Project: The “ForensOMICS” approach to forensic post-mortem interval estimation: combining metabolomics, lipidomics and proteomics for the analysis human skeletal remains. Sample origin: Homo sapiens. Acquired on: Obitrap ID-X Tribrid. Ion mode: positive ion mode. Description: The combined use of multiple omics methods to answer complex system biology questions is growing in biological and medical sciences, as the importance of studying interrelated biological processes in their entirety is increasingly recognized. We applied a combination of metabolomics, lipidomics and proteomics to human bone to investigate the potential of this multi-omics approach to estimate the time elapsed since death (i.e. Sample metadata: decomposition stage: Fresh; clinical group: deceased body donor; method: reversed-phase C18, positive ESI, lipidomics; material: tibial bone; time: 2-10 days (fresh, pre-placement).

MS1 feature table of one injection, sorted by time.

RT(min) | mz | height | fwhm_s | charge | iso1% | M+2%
6.84 | 466.410 | 9.8e5 | 25 | 1 | 22 | -
6.84 | 836.588 | 7.3e5 | 6 | - | - | -
6.84 | 640.587 | 6.9e5 | 4 | 1 | 49 | -
6.84 | 776.572 | 6.8e5 | 10 | - | - | -
6.84 | 993.747 | 5.3e5 | 6 | - | - | -
6.84 | 880.614 | 5.0e5 | 5 | - | - | -
6.84 | 1169.851 | 4.9e5 | 6 | - | - | -
6.84 | 844.083 | 4.6e5 | 35 | - | - | -
6.84 | 924.139 | 4.5e5 | 3 | - | - | -
6.84 | 416.365 | 4.5e5 | 6 | 1 | 35 | -
6.84 | 436.363 | 4.4e5 | 24 | - | - | -
6.84 | 554.462 | 4.2e5 | 21 | - | - | -
6.84 | 887.608 | 4.2e5 | 7 | - | - | -
6.84 | 658.474 | 4.0e5 | 6 | - | - | -
6.84 | 466.374 | 3.7e5 | 21 | - | - | -
6.84 | 629.467 | 3.6e5 | 7 | - | - | -
6.84 | 438.343 | 3.2e5 | 42 | - | - | -
6.84 | 554.425 | 3.1e5 | 3 | - | - | -
6.84 | 965.714 | 2.6e5 | 6 | - | - | -
6.84 | 552.483 | 2.5e5 | 4 | - | - | -
6.85 | 578.078 | 7.8e5 | 25 | - | - | -
6.85 | 865.594 | 4.6e5 | 7 | 1 | 49 | -
6.85 | 717.520 | 4.1e5 | 6 | - | - | -
6.85 | 804.603 | 3.1e5 | 6 | - | - | -
6.85 | 704.542 | 2.4e5 | 6 | - | - | -
6.87 | 581.561 | 2.7e5 | 5 | 1 | 43 | -
6.91 | 524.708 | 3.9e5 | 4 | - | - | -
6.91 | 720.553 | 3.6e5 | 7 | - | - | -
6.92 | 519.711 | 2.8e5 | 14 | - | - | -
6.92 | 651.790 | 2.7e5 | 16 | - | - | -
6.95 | 766.573 | 1.4e6 | 6 | 1 | 61 | 18
6.95 | 739.572 | 7.0e5 | 6 | 1 | 42 | -
6.96 | 640.514 | 4.7e5 | 4 | 1 | 35 | 44
6.97 | 998.287 | 6.3e5 | 5 | 1 | 100 | 89
6.97 | 1026.318 | 4.8e5 | 3 | 1 | 81 | 91
6.98 | 563.737 | 4.8e5 | 7 | - | - | -
6.99 | 792.593 | 3.0e5 | 12 | 1 | 60 | -
7.02 | 709.514 | 4.5e5 | 21 | - | - | -
7.04 | 624.519 | 7.7e5 | 5 | 1 | 37 | -
7.04 | 608.524 | 3.5e5 | 5 | - | - | -
7.04 | 554.462 | 3.1e5 | 12 | - | - | -
7.05 | 596.488 | 7.6e5 | 5 | 1 | 48 | 38
7.05 | 524.375 | 5.9e5 | 4 | - | - | -
7.05 | 491.876 | 4.2e5 | 37 | - | - | -
7.05 | 554.392 | 4.0e5 | 3 | - | - | -
7.05 | 602.944 | 2.7e5 | 5 | - | - | -
7.05 | 609.528 | 2.4e5 | 4 | - | - | -
7.06 | 580.493 | 3.4e5 | 6 | - | - | -
7.07 | 716.553 | 4.9e5 | 15 | - | - | -
7.08 | 731.605 | 1.0e6 | 5 | 1 | 52 | 13
7.08 | 743.606 | 6.0e5 | 4 | 1 | 35 | -
7.08 | 706.595 | 5.4e5 | 5 | 1 | 33 | -
7.09 | 705.589 | 6.8e5 | 7 | - | - | -
7.09 | 562.519 | 6.2e5 | 6 | 1 | 42 | -
7.09 | 747.600 | 5.1e5 | 3 | 1 | 47 | -
7.09 | 584.501 | 4.2e5 | 6 | - | - | -
7.10 | 768.589 | 9.5e5 | 9 | 1 | 41 | 14
7.10 | 544.509 | 3.1e5 | 7 | 1 | 41 | -
7.10 | 1052.707 | 2.7e5 | 4 | 1 | 56 | -
7.11 | 606.509 | 5.3e5 | 9 | 1 | 47 | -
7.11 | 534.485 | 5.1e5 | 5 | - | - | -
7.12 | 512.503 | 7.3e5 | 6 | 1 | 42 | -
7.15 | 818.278 | 2.8e5 | 5 | - | - | -
7.15 | 819.279 | 2.7e5 | 4 | 1 | 55 | 30
7.16 | 794.605 | 1.1e6 | 6 | 1 | 49 | 20
7.16 | 611.464 | 5.8e5 | 5 | 1 | 50 | -
7.16 | 633.506 | 4.2e5 | 9 | - | - | -
7.16 | 523.376 | 3.6e5 | 5 | - | - | -
7.16 | 936.747 | 3.2e5 | 11 | 1 | 50 | -
7.16 | 724.569 | 2.9e5 | 6 | - | - | -
7.16 | 965.781 | 2.6e5 | 16 | - | - | -
7.16 | 683.522 | 2.4e5 | 5 | - | - | -
7.17 | 678.566 | 3.2e5 | 7 | 1 | 66 | -
7.20 | 628.550 | 6.7e5 | 7 | 1 | 51 | -
7.20 | 771.050 | 6.0e5 | 9 | - | - | -
7.20 | 556.529 | 5.8e5 | 5 | 1 | 46 | -
7.20 | 962.763 | 4.8e5 | 8 | - | - | -
7.21 | 656.581 | 1.2e6 | 5 | 1 | 42 | 11
7.21 | 703.575 | 9.4e5 | 4 | 1 | 53 | -
7.21 | 654.566 | 8.5e5 | 9 | 1 | 44 | -
7.21 | 861.668 | 7.8e5 | 7 | 1 | 66 | -
7.21 | 578.511 | 3.5e5 | 3 | - | - | -
7.21 | 604.529 | 3.2e5 | 7 | - | - | -
7.22 | 660.518 | 3.1e5 | 20 | - | - | -
7.22 | 934.732 | 3.0e5 | 7 | - | - | -
7.23 | 422.384 | 1.0e6 | 12 | - | - | -
7.23 | 656.529 | 3.4e5 | 15 | 1 | 42 | -
7.23 | 627.101 | 2.5e5 | 7 | - | - | -
7.24 | 466.410 | 8.2e5 | 25 | - | - | -
7.24 | 364.342 | 5.2e5 | 43 | - | - | -
7.24 | 436.363 | 4.5e5 | 13 | - | - | -
7.24 | 554.462 | 4.3e5 | 11 | - | - | -
7.24 | 632.524 | 3.7e5 | 6 | 1 | 45 | -
7.24 | 480.390 | 3.2e5 | 29 | - | - | -
7.24 | 963.767 | 2.9e5 | 9 | - | - | -
7.25 | 660.555 | 2.4e5 | 6 | - | - | -
7.27 | 528.406 | 4.8e5 | 11 | - | - | -
7.27 | 509.698 | 3.7e5 | 8 | - | - | -
7.27 | 624.956 | 3.5e5 | 6 | - | - | -
7.27 | 598.488 | 3.4e5 | 7 | - | - | -
7.27 | 500.379 | 2.8e5 | 5 | - | - | -
7.27 | 724.526 | 2.6e5 | 6 | - | - | -
7.28 | 680.806 | 2.8e5 | 8 | - | - | -
7.31 | 554.514 | 9.3e5 | 5 | 1 | 39 | -
7.31 | 744.584 | 5.5e5 | 17 | 1 | 40 | -
7.33 | 536.503 | 8.8e5 | 6 | 1 | 48 | -
7.33 | 576.495 | 3.8e5 | 5 | 1 | 45 | -
7.33 | 596.524 | 2.4e5 | 4 | - | - | -
7.34 | 654.530 | 9.2e5 | 5 | 1 | 35 | -
7.34 | 936.661 | 2.5e5 | 7 | - | - | -
7.37 | 522.597 | 1.4e6 | 6 | 1 | 41 | -
7.37 | 612.519 | 1.2e6 | 5 | 1 | 38 | -
7.37 | 452.359 | 7.1e5 | 35 | 1 | 32 | -
7.37 | 429.373 | 5.6e5 | 7 | - | - | -
7.37 | 988.779 | 3.9e5 | 14 | 1 | 67 | -
7.37 | 757.553 | 2.9e5 | 5 | - | - | -
7.38 | 790.555 | 6.2e5 | 6 | - | - | -
7.38 | 965.713 | 3.6e5 | 17 | - | - | -
7.38 | 550.519 | 2.7e5 | 7 | - | - | -
7.39 | 538.519 | 4.2e5 | 6 | 1 | 36 | -
7.39 | 647.460 | 2.4e5 | 4 | - | - | -
7.41 | 519.711 | 2.8e5 | 3 | - | - | -
7.41 | 533.718 | 8.6e5 | 35 | - | - | -
7.41 | 774.252 | 6.1e5 | 4 | - | - | -
7.41 | 775.253 | 5.4e5 | 4 | 1 | 76 | 32
7.41 | 396.420 | 4.0e5 | 5 | - | - | -
7.41 | 432.280 | 3.7e5 | 24 | - | - | -
7.41 | 422.348 | 3.3e5 | 32 | - | - | -
7.41 | 837.089 | 3.1e5 | 6 | - | - | -
7.41 | 779.048 | 2.6e5 | 15 | - | - | -
7.41 | 802.283 | 2.6e5 | 4 | - | - | -
7.41 | 642.111 | 2.5e5 | 6 | - | - | -
7.41 | 803.284 | 2.4e5 | 2 | 1 | 67 | -
7.42 | 578.078 | 6.8e5 | 17 | - | - | -
7.42 | 782.566 | 6.2e5 | 5 | 1 | 50 | 32
7.42 | 583.410 | 3.9e5 | 23 | - | - | -
7.42 | 470.350 | 3.7e5 | 11 | - | - | -
7.42 | 610.503 | 3.1e5 | 4 | - | - | -
7.42 | 385.281 | 3.0e5 | 7 | 2 | 46 | -
7.42 | 968.165 | 2.8e5 | 7 | - | - | -
7.42 | 815.558 | 2.8e5 | 6 | 1 | 72 | -
7.42 | 921.688 | 2.8e5 | 12 | - | - | -
7.42 | 452.322 | 2.5e5 | 53 | - | - | -
7.43 | 821.570 | 8.3e5 | 10 | - | - | -
7.44 | 810.599 | 1.2e6 | 6 | 1 | 51 | 14
7.44 | 690.494 | 8.4e5 | 37 | - | - | -
7.44 | 550.419 | 6.3e5 | 24 | - | - | -
7.44 | 607.763 | 4.4e5 | 7 | - | - | -
7.44 | 536.403 | 3.9e5 | 6 | - | - | -
7.44 | 651.121 | 3.6e5 | 8 | - | - | -
7.44 | 612.760 | 3.6e5 | 22 | - | - | -
7.44 | 637.114 | 2.9e5 | 8 | - | - | -
7.45 | 815.076 | 3.1e5 | 8 | - | - | -
7.49 | 822.071 | 9.1e5 | 7 | 2 | 53 | -
7.49 | 505.891 | 8.0e5 | 24 | - | - | -
7.49 | 624.519 | 7.4e5 | 5 | 1 | 49 | -
7.49 | 749.037 | 7.3e5 | 20 | - | - | -
7.49 | 705.011 | 7.0e5 | 15 | - | - | -
7.49 | 553.724 | 5.4e5 | 24 | 3 | 98 | -
7.49 | 419.316 | 4.4e5 | 53 | 1 | 37 | -
7.49 | 793.063 | 4.2e5 | 16 | - | - | -
7.49 | 948.781 | 4.0e5 | 8 | - | - | -
7.49 | 1053.769 | 3.8e5 | 11 | - | - | -
7.49 | 946.152 | 3.1e5 | 27 | 2 | 88 | -
7.49 | 951.724 | 2.9e5 | 10 | 1 | 48 | -
7.49 | 866.598 | 2.7e5 | 6 | - | - | -
7.49 | 627.436 | 2.4e5 | 9 | - | - | -
7.50 | 756.032 | 1.4e6 | 43 | - | - | -
7.50 | 688.520 | 1.4e6 | 48 | - | - | -
7.50 | 616.458 | 1.3e6 | 42 | - | - | -
7.50 | 857.598 | 1.3e6 | 5 | 2 | 83 | -
7.50 | 792.562 | 1.3e6 | 28 | - | - | -
7.50 | 659.514 | 1.2e6 | 30 | - | - | -
7.50 | 557.914 | 1.0e6 | 47 | - | - | -
7.50 | 378.358 | 9.8e5 | 32 | - | - | -
7.50 | 430.381 | 9.5e5 | 5 | - | - | -
7.50 | 703.539 | 9.4e5 | 36 | - | - | -
7.50 | 834.613 | 9.2e5 | 49 | - | - | -
7.50 | 860.665 | 8.8e5 | 43 | - | - | -
7.50 | 816.639 | 7.7e5 | 25 | - | - | -
7.50 | 843.582 | 7.4e5 | 14 | - | - | -
7.50 | 946.768 | 7.0e5 | 10 | 1 | 57 | -
7.50 | 464.373 | 7.0e5 | 32 | - | - | -
7.50 | 1008.739 | 6.8e5 | 5 | - | - | -
7.50 | 949.719 | 6.6e5 | 29 | - | - | -
7.50 | 672.525 | 6.3e5 | 30 | - | - | -
7.50 | 592.753 | 6.1e5 | 26 | - | - | -
7.50 | 602.442 | 5.9e5 | 17 | - | - | -
7.50 | 832.634 | 5.7e5 | 25 | 1 | 50 | -
7.50 | 974.798 | 5.1e5 | 13 | - | - | -
7.50 | 778.546 | 5.1e5 | 25 | - | - | -
7.50 | 880.614 | 4.8e5 | 12 | - | - | -
7.50 | 549.062 | 4.7e5 | 11 | - | - | -
7.50 | 621.770 | 4.7e5 | 20 | - | - | -
7.50 | 576.411 | 4.5e5 | 3 | - | - | -
7.50 | 636.780 | 4.3e5 | 11 | - | - | -
7.50 | 785.643 | 4.2e5 | 7 | - | - | -
7.50 | 597.751 | 4.1e5 | 7 | - | - | -
7.50 | 791.592 | 4.1e5 | 6 | 1 | 25 | -
7.50 | 638.972 | 4.0e5 | 17 | - | - | -
7.50 | 973.787 | 4.0e5 | 12 | - | - | -
7.50 | 616.959 | 3.8e5 | 11 | - | - | -
7.50 | 534.387 | 3.7e5 | 11 | - | - | -
7.50 | 735.022 | 3.7e5 | 3 | - | - | -
7.50 | 665.796 | 3.6e5 | 9 | 3 | 87 | -
7.50 | 923.637 | 3.5e5 | 6 | 2 | 135 | -
7.50 | 713.009 | 3.4e5 | 7 | - | - | -
7.50 | 887.608 | 3.2e5 | 3 | - | - | -
7.50 | 773.616 | 3.2e5 | 24 | - | - | -
7.50 | 572.463 | 3.0e5 | 9 | - | - | -
7.50 | 761.546 | 2.9e5 | 7 | - | - | -
7.50 | 746.526 | 2.8e5 | 9 | - | - | -
7.50 | 646.970 | 2.7e5 | 15 | - | - | -
7.50 | 476.307 | 2.6e5 | 14 | - | - | -
7.50 | 629.502 | 2.6e5 | 25 | - | - | -
7.50 | 519.711 | 2.4e5 | 9 | - | - | -
7.51 | 539.718 | 2.4e5 | 36 | - | - | -
7.53 | 602.587 | 9.0e5 | 5 | 1 | 47 | -
7.53 | 558.450 | 3.9e5 | 6 | 1 | 31 | -
7.53 | 779.603 | 2.8e5 | 6 | - | - | -
7.54 | 378.331 | 2.7e5 | 8 | - | - | -
7.55 | 632.524 | 3.7e5 | 7 | 1 | 57 | -
7.55 | 465.377 | 2.8e5 | 30 | - | - | -
7.55 | 586.451 | 2.7e5 | 12 | - | - | -
7.56 | 561.449 | 3.3e5 | 7 | - | - | -
7.56 | 660.555 | 2.4e5 | 6 | 1 | 55 | -
7.58 | 924.657 | 4.4e5 | 4 | 1 | 50 | -
7.58 | 950.674 | 2.8e5 | 5 | 1 | 69 | 44
7.58 | 580.493 | 2.4e5 | 3 | - | - | -
7.62 | 1100.337 | 3.7e5 | 4 | - | - | -
7.63 | 568.734 | 5.9e5 | 4 | - | - | -
7.63 | 524.708 | 4.7e5 | 29 | - | - | -
7.63 | 392.338 | 3.7e5 | 12 | - | - | -
7.63 | 666.466 | 3.3e5 | 13 | - | - | -
7.63 | 627.436 | 2.4e5 | 5 | - | - | -
7.65 | 1073.306 | 7.9e5 | 4 | 1 | 91 | 56
7.65 | 587.464 | 1.0e6 | 4 | 1 | 35 | -
7.65 | 1072.306 | 6.2e5 | 5 | - | - | -
7.65 | 580.429 | 4.8e5 | 12 | - | - | -
7.65 | 1101.337 | 3.5e5 | 4 | 1 | 109 | 98
7.65 | 748.579 | 3.2e5 | 7 | - | - | -
7.65 | 864.623 | 3.1e5 | 33 | - | - | -
7.66 | 663.495 | 2.6e5 | 5 | - | - | -
7.70 | 835.584 | 1.4e6 | 8 | 2 | 97 | -
7.70 | 658.540 | 1.3e6 | 5 | 1 | 42 | 19
7.70 | 496.421 | 1.2e6 | 44 | - | - | -
7.70 | 778.045 | 1.1e6 | 13 | - | - | -
7.70 | 582.509 | 1.1e6 | 7 | 1 | 31 | -
7.70 | 745.621 | 9.4e5 | 4 | 1 | 50 | -
7.70 | 1124.822 | 9.2e5 | 5 | 1 | 73 | -
7.70 | 584.436 | 8.1e5 | 59 | - | - | -
7.70 | 972.784 | 8.0e5 | 5 | - | - | -
7.70 | 510.436 | 7.8e5 | 5 | - | - | -
7.70 | 638.608 | 7.4e5 | 4 | 1 | 35 | -
7.70 | 878.640 | 6.9e5 | 5 | - | - | -
7.70 | 905.694 | 5.6e5 | 5 | 1 | 38 | -
7.70 | 1124.975 | 5.5e5 | 4 | 1 | 86 | -
7.70 | 820.598 | 5.5e5 | 8 | - | - | -
7.70 | 1052.765 | 5.4e5 | 33 | - | - | -
7.70 | 716.515 | 5.4e5 | 38 | - | - | -
7.70 | 902.628 | 4.9e5 | 2 | - | - | -
7.70 | 686.570 | 4.6e5 | 5 | 1 | 52 | 34
7.70 | 1184.842 | 4.4e5 | 6 | 1 | 59 | -
7.70 | 945.650 | 4.3e5 | 7 | - | - | -
7.70 | 436.400 | 3.8e5 | 3 | - | - | -
7.70 | 627.622 | 3.7e5 | 7 | - | - | -
7.70 | 620.437 | 3.7e5 | 81 | - | - | -
7.70 | 585.476 | 3.6e5 | 9 | - | - | -
7.70 | 922.666 | 3.5e5 | 13 | - | - | -
7.70 | 423.388 | 3.1e5 | 8 | - | - | -
7.70 | 556.529 | 3.1e5 | 5 | - | - | -
7.70 | 685.562 | 2.9e5 | 8 | - | - | -
7.70 | 673.528 | 2.8e5 | 28 | - | - | -
7.70 | 395.356 | 2.6e5 | 11 | - | - | -
7.70 | 497.388 | 2.6e5 | 22 | - | - | -
7.70 | 536.504 | 2.5e5 | 4 | - | - | -
7.70 | 928.759 | 2.4e5 | 8 | - | - | -
7.71 | 992.743 | 9.9e5 | 8 | - | - | -
7.71 | 1080.796 | 9.7e5 | 8 | - | - | -
7.71 | 1036.770 | 8.9e5 | 8 | 1 | 74 | -
7.71 | 1168.848 | 7.7e5 | 5 | 1 | 73 | -
7.71 | 876.659 | 6.4e5 | 8 | 1 | 58 | -
7.71 | 582.557 | 6.2e5 | 8 | - | - | -
7.71 | 622.104 | 5.6e5 | 16 | - | - | -
7.71 | 944.752 | 5.1e5 | 11 | - | - | -
7.71 | 1096.791 | 4.9e5 | 5 | - | - | -
7.71 | 690.996 | 3.6e5 | 8 | - | - | -
7.71 | 700.556 | 3.2e5 | 12 | - | - | -
7.71 | 975.803 | 3.0e5 | 3 | - | - | -
7.71 | 965.782 | 3.0e5 | 8 | - | - | -
7.71 | 1141.820 | 2.7e5 | 17 | - | - | -
7.71 | 487.360 | 2.7e5 | 4 | - | - | -
7.71 | 930.772 | 2.5e5 | 3 | - | - | -
7.72 | 524.450 | 2.9e5 | 11 | - | - | -
7.73 | 502.498 | 9.0e5 | 5 | - | - | -
7.73 | 690.459 | 3.6e5 | 6 | - | - | -
7.73 | 938.763 | 2.7e5 | 12 | - | - | -
7.74 | 622.471 | 5.6e5 | 5 | - | - | -
7.74 | 636.445 | 5.0e5 | 4 | - | - | -
7.74 | 888.109 | 3.4e5 | 8 | - | - | -
7.75 | 814.575 | 1.0e6 | 13 | - | - | -
7.75 | 626.619 | 9.9e5 | 5 | - | - | -
7.75 | 879.610 | 8.6e5 | 5 | - | - | -
7.75 | 572.432 | 7.7e5 | 16 | - | - | -
7.75 | 836.588 | 7.6e5 | 7 | - | - | -
7.75 | 611.608 | 7.1e5 | 5 | 1 | 53 | -
7.75 | 1151.993 | 6.8e5 | 5 | - | - | -
7.75 | 756.533 | 6.7e5 | 9 | - | - | -
7.75 | 844.083 | 6.3e5 | 8 | - | - | -
7.75 | 920.686 | 5.8e5 | 5 | - | - | -
7.75 | 1081.799 | 5.6e5 | 7 | - | - | -
7.75 | 576.474 | 5.0e5 | 7 | 1 | 45 | -
7.75 | 946.151 | 4.9e5 | 3 | - | - | -
7.75 | 651.455 | 4.9e5 | 3 | - | - | -
7.75 | 668.983 | 4.6e5 | 4 | - | - | -
7.75 | 817.642 | 4.4e5 | 8 | - | - | -
7.75 | 421.353 | 3.9e5 | 12 | - | - | -
7.75 | 585.441 | 3.8e5 | 9 | - | - | -
7.75 | 563.736 | 3.7e5 | 9 | - | - | -
7.75 | 453.398 | 3.2e5 | 14 | - | - | -
7.75 | 945.756 | 3.1e5 | 7 | - | - | -
7.75 | 508.456 | 3.1e5 | 6 | - | - | -
7.75 | 976.814 | 3.1e5 | 7 | - | - | -
7.75 | 990.795 | 3.1e5 | 9 | 1 | 68 | -
7.75 | 920.751 | 3.1e5 | 8 | - | - | -
7.75 | 844.585 | 3.0e5 | 13 | - | - | -
7.75 | 598.452 | 3.0e5 | 29 | - | - | -
7.75 | 956.788 | 3.0e5 | 11 | - | - | -
7.75 | 535.016 | 2.8e5 | 4 | - | - | -
7.75 | 835.619 | 2.8e5 | 19 | - | - | -
7.75 | 924.640 | 2.6e5 | 10 | - | - | -
7.75 | 966.793 | 2.6e5 | 8 | - | - | -
7.75 | 922.767 | 2.6e5 | 11 | - | - | -
7.75 | 804.603 | 2.5e5 | 17 | - | - | -
7.75 | 549.451 | 1.3e6 | 4 | 1 | 43 | -
7.75 | 668.618 | 1.1e6 | 4 | 1 | 39 | -
7.75 | 408.369 | 8.7e5 | 42 | - | - | -
7.75 | 901.624 | 7.5e5 | 9 | 2 | 92 | -
7.75 | 645.497 | 7.3e5 | 43 | - | - | -
7.75 | 684.559 | 6.4e5 | 7 | - | - | -
7.75 | 570.420 | 5.3e5 | 16 | - | - | -
7.75 | 800.559 | 4.8e5 | 17 | - | - | -
7.75 | 465.394 | 4.7e5 | 4 | - | - | -
7.75 | 1140.817 | 4.6e5 | 8 | - | - | -
7.75 | 865.595 | 4.4e5 | 7 | - | - | -
7.75 | 573.487 | 4.2e5 | 6 | 1 | 41 | -
7.75 | 497.424 | 4.0e5 | 10 | - | - | -
7.75 | 524.415 | 3.7e5 | 5 | - | - | -
7.75 | 593.088 | 3.6e5 | 4 | - | - | -
7.75 | 970.768 | 3.3e5 | 7 | 1 | 65 | -
7.75 | 646.970 | 3.0e5 | 10 | - | - | -
7.75 | 992.807 | 2.9e5 | 10 | - | - | -
7.75 | 572.462 | 2.8e5 | 8 | - | - | -
7.75 | 622.540 | 2.7e5 | 4 | - | - | -
7.75 | 514.376 | 2.6e5 | 14 | - | - | -
7.75 | 480.426 | 2.6e5 | 36 | - | - | -
7.75 | 550.920 | 2.6e5 | 17 | - | - | -
7.75 | 511.440 | 2.5e5 | 12 | - | - | -
7.76 | 519.377 | 4.3e5 | 14 | - | - | -
7.76 | 755.603 | 3.9e5 | 6 | 1 | 64 | -
7.77 | 1150.990 | 7.4e5 | 5 | - | - | -
7.77 | 1152.996 | 2.7e5 | 5 | - | - | -
7.78 | 636.555 | 1.3e6 | 4 | 1 | 39 | -
7.78 | 590.513 | 6.3e5 | 5 | 1 | 30 | -
7.78 | 748.581 | 4.1e5 | 4 | - | - | -
7.78 | 562.482 | 2.5e5 | 5 | - | - | -
7.79 | 829.678 | 6.5e5 | 8 | 1 | 64 | 19
7.82 | 613.479 | 8.7e5 | 6 | - | - | -
7.83 | 586.516 | 1.2e6 | 4 | 1 | 36 | -
7.83 | 624.519 | 2.7e5 | 2 | - | - | -
7.83 | 609.592 | 2.6e5 | 2 | - | - | -
7.84 | 794.605 | 3.6e5 | 4 | 1 | 63 | -
7.84 | 771.636 | 3.5e5 | 5 | - | - | -
7.84 | 892.296 | 2.7e5 | 3 | - | - | -
7.84 | 664.622 | 2.5e5 | 4 | - | - | -
7.85 | 964.778 | 4.4e5 | 11 | - | - | -
7.85 | 518.456 | 3.3e5 | 3 | - | - | -
7.85 | 893.298 | 2.4e5 | 4 | - | - | -
7.85 | 637.114 | 2.4e5 | 19 | - | - | -
7.86 | 785.651 | 5.2e5 | 3 | - | - | -
7.86 | 803.662 | 5.1e5 | 6 | 1 | 52 | -
7.86 | 524.374 | 4.8e5 | 3 | - | - | -
7.87 | 751.553 | 9.6e5 | 11 | 1 | 61 | -
7.87 | 598.085 | 3.5e5 | 11 | - | - | -
7.87 | 367.336 | 3.2e5 | 5 | - | - | -
7.88 | 721.506 | 6.7e5 | 9 | - | - | -
7.88 | 492.363 | 3.4e5 | 4 | - | - | -
7.88 | 702.413 | 3.4e5 | 3 | - | - | -
7.88 | 487.361 | 3.1e5 | 2 | - | - | -
7.88 | 429.319 | 3.1e5 | 2 | - | - | -
7.89 | 779.583 | 3.2e5 | 5 | - | - | -
7.89 | 572.462 | 3.2e5 | 2 | - | - | -
7.89 | 619.439 | 2.8e5 | 3 | - | - | -
7.89 | 642.477 | 2.7e5 | 3 | - | - | -
7.89 | 668.289 | 7.8e5 | 7 | - | - | -
7.89 | 658.669 | 7.5e5 | 7 | - | - | -
7.89 | 675.510 | 6.1e5 | 7 | - | - | -
7.89 | 694.494 | 3.7e5 | 8 | - | - | -
7.90 | 759.521 | 4.6e5 | 7 | - | - | -
7.90 | 633.404 | 3.8e5 | 5 | - | - | -
